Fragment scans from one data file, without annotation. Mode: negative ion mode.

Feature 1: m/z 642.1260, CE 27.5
strong (>30%): 61.9884 579.1302
medium (5-30%): 165.0191 388.0594 403.0819 547.1006

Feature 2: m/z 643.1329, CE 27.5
strong (>30%): 151.0037 178.9987 643.1314
medium (5-30%): 59.0139 107.0137 197.0606 215.0708 225.0559 228.0419 241.0505 287.0561 316.0219 463.1252
weak (<5%): 71.0139

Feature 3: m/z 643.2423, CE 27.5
strong (>30%): 121.0295 559.2191
medium (5-30%): 59.0138 601.2315
weak (<5%): 191.0348

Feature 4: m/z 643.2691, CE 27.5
strong (>30%): 50.9020 79.0735 89.8650 102.0943 179.1144 609.6988

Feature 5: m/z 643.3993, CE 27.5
strong (>30%): 643.3995
weak (<5%): 57.3617 62.7256 119.2697 264.4288 316.4482 371.4679 639.7324

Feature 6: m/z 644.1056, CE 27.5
strong (>30%): 581.1097
medium (5-30%): 389.0664 534.0579 535.0674 549.0826
weak (<5%): 121.0292 374.0428

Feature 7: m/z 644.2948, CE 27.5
strong (>30%): 61.9884
weak (<5%): 165.0193

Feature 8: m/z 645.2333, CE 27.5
strong (>30%): 59.0363 86.0042 86.9327 156.8302 350.8890 540.9767

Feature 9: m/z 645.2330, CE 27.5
strong (>30%): 121.0296
medium (5-30%): 59.0138
weak (<5%): 62.9285 66.8888 151.0563 356.4024 439.9405

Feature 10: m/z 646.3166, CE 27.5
strong (>30%): 51.4090 57.6073 61.9884 91.7524 92.2013 96.7423 106.1587 114.8132 118.4061 121.0296 169.6499 233.1957 277.4211

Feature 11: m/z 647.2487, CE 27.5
strong (>30%): 59.0139 121.0295

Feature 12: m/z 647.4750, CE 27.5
strong (>30%): 285.2073

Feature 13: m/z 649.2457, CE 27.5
strong (>30%): 295.0975 309.1132 339.1234 649.2457
medium (5-30%): 223.1131 265.1226 280.1093 283.1346 294.0893 296.1054 309.1506 311.1285 322.1214 323.1288

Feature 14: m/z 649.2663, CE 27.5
strong (>30%): 121.0295

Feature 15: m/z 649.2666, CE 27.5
strong (>30%): 121.0295

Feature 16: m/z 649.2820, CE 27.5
strong (>30%): 323.1291
medium (5-30%): 280.1099 308.1054 322.1216
weak (<5%): 327.1603 329.1749

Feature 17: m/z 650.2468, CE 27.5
strong (>30%): 61.9884
weak (<5%): 59.0138 88.9879

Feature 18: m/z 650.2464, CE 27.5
strong (>30%): 61.9884
weak (<5%): 121.0293

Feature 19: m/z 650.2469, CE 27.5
strong (>30%): 61.9884
medium (5-30%): 59.0139
weak (<5%): 620.2839

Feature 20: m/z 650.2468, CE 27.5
strong (>30%): 61.9884

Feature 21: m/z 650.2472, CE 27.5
strong (>30%): 61.9884

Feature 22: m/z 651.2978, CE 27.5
strong (>30%): 325.1449

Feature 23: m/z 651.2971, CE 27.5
strong (>30%): 322.1214 323.1291
medium (5-30%): 279.1020 280.1100 307.0983 329.1767 651.2957
weak (<5%): 308.1063 322.0864 325.1455

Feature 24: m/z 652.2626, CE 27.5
strong (>30%): 59.0138 61.9883 121.0296 135.0452
medium (5-30%): 57.8943 122.0328 125.0239 151.0400 316.8698 355.4198 428.1254 510.4390 555.1805

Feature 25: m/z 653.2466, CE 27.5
strong (>30%): 88.9880
medium (5-30%): 60.9930 61.9883 89.0245

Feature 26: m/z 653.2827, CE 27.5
strong (>30%): 59.0139

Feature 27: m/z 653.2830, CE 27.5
strong (>30%): 59.0139

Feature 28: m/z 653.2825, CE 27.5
strong (>30%): 59.0139

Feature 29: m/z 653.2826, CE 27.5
strong (>30%): 59.0138
medium (5-30%): 58.0060 123.9015 218.7909 267.0455 305.2567 354.0088 367.4208
weak (<5%): 52.9006

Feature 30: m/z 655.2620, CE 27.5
strong (>30%): 59.0139
medium (5-30%): 63.9767 68.9111 121.0295 137.0716 441.8897 525.2395 567.2423

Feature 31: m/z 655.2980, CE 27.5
strong (>30%): 59.0139
weak (<5%): 572.6776

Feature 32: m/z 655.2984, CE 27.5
strong (>30%): 59.0139

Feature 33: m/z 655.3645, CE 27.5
strong (>30%): 333.2438 377.2334
medium (5-30%): 146.0821 277.1228 359.2221 655.3654
weak (<5%): 59.0139 351.2543

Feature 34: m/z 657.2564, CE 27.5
strong (>30%): 121.0295

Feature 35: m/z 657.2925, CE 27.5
strong (>30%): 59.0139

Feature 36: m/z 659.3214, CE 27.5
strong (>30%): 659.3192
medium (5-30%): 67.8901 75.1018 192.9914 313.2376

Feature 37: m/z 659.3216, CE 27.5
strong (>30%): 659.3226
medium (5-30%): 81.9621 280.0448 288.2640 418.9622 475.9569 623.3474

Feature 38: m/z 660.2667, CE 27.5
strong (>30%): 61.9883

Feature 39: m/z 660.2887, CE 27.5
strong (>30%): 61.9883
weak (<5%): 59.0139

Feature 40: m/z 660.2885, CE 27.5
strong (>30%): 61.9883
medium (5-30%): 59.0138

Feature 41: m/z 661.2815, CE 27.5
strong (>30%): 323.1290
medium (5-30%): 280.1101 308.1055

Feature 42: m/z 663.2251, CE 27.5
strong (>30%): 121.0297 543.2256
medium (5-30%): 59.0138 272.0142 625.2238 627.2362
weak (<5%): 73.1056 167.0279 177.1772 193.0883 245.2350 412.8227 527.6546 637.6520

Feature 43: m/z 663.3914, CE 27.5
strong (>30%): 331.1918

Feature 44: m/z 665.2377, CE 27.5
strong (>30%): 113.0154 121.0293 496.9670 543.0379

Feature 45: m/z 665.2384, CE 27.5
strong (>30%): 121.0297 543.2029
medium (5-30%): 458.7404 637.9191 665.2400

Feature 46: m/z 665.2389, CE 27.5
strong (>30%): 54.9985 59.9409 64.0670 121.0297 123.0454 125.0246 315.0888 665.2295

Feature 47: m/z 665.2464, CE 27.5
strong (>30%): 141.0922 185.0820

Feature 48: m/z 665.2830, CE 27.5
strong (>30%): 121.0295
weak (<5%): 53.9637 123.0574 306.2111 374.4180 437.8590 602.1364 651.0685

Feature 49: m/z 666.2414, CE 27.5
strong (>30%): 61.9883
weak (<5%): 121.0294

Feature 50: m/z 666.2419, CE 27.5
strong (>30%): 61.9884

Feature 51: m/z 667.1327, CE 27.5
strong (>30%): 88.9880 125.0243 177.0192 425.0881 577.1364
medium (5-30%): 91.9091 137.0245 228.0936 289.0717 344.8498 407.0765 462.3427

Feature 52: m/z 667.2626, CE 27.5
strong (>30%): 59.0139
medium (5-30%): 61.9883 80.9169

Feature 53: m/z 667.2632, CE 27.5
strong (>30%): 161.0482 175.0513 194.0460 233.0933 244.0984 500.1675 667.2624
medium (5-30%): 148.0404 150.0561 202.0873 215.0821 232.0845 287.1049 637.2510

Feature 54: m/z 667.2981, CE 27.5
strong (>30%): 59.0138 197.1182 241.1080 244.0986 500.1672
medium (5-30%): 148.0406 150.0560 161.0483 175.0510 194.0456 202.0874 232.0850 233.0933 637.2538

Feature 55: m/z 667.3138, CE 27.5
strong (>30%): 59.0138

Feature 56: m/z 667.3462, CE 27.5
strong (>30%): 667.3466
weak (<5%): 581.2722

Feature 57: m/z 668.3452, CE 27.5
strong (>30%): 59.0138
medium (5-30%): 192.1031 490.2594

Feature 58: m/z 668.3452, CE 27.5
strong (>30%): 59.0138
medium (5-30%): 192.1031 490.2594

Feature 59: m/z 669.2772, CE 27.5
strong (>30%): 59.0139

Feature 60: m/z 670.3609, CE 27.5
strong (>30%): 59.0138
medium (5-30%): 61.9883

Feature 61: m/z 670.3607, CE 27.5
strong (>30%): 59.0138

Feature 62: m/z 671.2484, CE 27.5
strong (>30%): 54.0725 110.0357 158.1839 325.3770 602.1216 627.2029 643.6331

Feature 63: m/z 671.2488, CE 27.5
strong (>30%): 59.0137 75.9870 121.0296 130.0951 203.2603 211.8185 360.8661 531.8990 646.6160

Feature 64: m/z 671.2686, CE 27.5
strong (>30%): 671.2684
weak (<5%): 61.9022 79.9954 114.9250 295.9442 382.0768 402.9162 559.2035

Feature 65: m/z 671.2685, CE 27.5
strong (>30%): 671.2690
weak (<5%): 159.8440 202.0296 203.0228 298.9673

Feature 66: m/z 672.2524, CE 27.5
strong (>30%): 61.9884
medium (5-30%): 59.0139

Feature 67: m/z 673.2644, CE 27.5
strong (>30%): 54.1018 59.8704 92.2015 145.4663 174.0522 206.5229 468.9417

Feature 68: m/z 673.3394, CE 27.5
strong (>30%): 329.1761
medium (5-30%): 301.1824 328.1683 383.2237 673.3422
weak (<5%): 645.3364

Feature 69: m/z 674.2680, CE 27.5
strong (>30%): 61.9883

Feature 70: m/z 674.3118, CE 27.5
strong (>30%): 61.9884 87.0088 88.0040
medium (5-30%): 86.1225 209.1603 403.8193 489.6513

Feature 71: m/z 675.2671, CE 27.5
strong (>30%): 59.0138 121.0297
medium (5-30%): 120.9695 121.8684 136.0392 617.5266 630.1873 675.2653

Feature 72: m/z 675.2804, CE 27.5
strong (>30%): 675.2809
medium (5-30%): 59.0137 117.9890 121.0297 211.1353 343.1552 669.9317

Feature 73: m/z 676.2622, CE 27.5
strong (>30%): 61.9883

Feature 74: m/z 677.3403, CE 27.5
strong (>30%): 116.9285 167.1077 229.1081
medium (5-30%): 155.1079 185.1187 211.0967

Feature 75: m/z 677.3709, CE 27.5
strong (>30%): 345.1709
medium (5-30%): 315.1606 331.1915

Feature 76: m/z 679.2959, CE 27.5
strong (>30%): 313.1814 329.1761 341.1758
medium (5-30%): 115.9573 117.9730 118.9809 328.1679 351.1277 413.1606 679.2958
weak (<5%): 59.0138

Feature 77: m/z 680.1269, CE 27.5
strong (>30%): 137.0244 165.0201 617.1322
medium (5-30%): 109.0298 331.0465 390.4442 617.2919

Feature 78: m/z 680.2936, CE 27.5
strong (>30%): 59.0138 85.9318 102.9335 127.8843 290.1385 292.9100 554.7900

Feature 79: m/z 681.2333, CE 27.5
strong (>30%): 121.0296 681.2338
medium (5-30%): 59.0139 621.3693 645.2628
weak (<5%): 298.9590 381.2285 415.0112 525.2234 593.4574

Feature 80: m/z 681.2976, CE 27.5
strong (>30%): 78.9591 681.2982
medium (5-30%): 447.1339
weak (<5%): 353.2284 404.2432

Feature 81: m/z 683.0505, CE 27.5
strong (>30%): 116.9286
weak (<5%): 99.9258

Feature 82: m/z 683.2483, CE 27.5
strong (>30%): 121.0296
medium (5-30%): 59.0139 96.9601 683.2531
weak (<5%): 96.9697 125.0242 587.2504

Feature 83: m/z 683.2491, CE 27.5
strong (>30%): 121.0295
medium (5-30%): 59.0140 587.2505 683.2469
weak (<5%): 96.9601 561.2100

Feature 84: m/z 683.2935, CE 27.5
strong (>30%): 85.0235 289.2511 295.8871 523.7000

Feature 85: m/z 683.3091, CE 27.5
strong (>30%): 59.0139

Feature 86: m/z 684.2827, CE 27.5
strong (>30%): 61.9884

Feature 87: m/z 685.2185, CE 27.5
strong (>30%): 96.9601
medium (5-30%): 59.0139 78.9591 96.9694
weak (<5%): 208.0975

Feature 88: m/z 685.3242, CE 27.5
strong (>30%): 59.0138

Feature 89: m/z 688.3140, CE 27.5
strong (>30%): 61.9884 329.1759

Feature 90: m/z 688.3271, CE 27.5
strong (>30%): 59.0137 61.9884 70.8776 70.9858 75.0088 117.0019 133.1176

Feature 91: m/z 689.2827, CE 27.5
strong (>30%): 59.0139 121.0296

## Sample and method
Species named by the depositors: Taxus wallichiana var. chinensis
Instrument: Q Exactive
Title: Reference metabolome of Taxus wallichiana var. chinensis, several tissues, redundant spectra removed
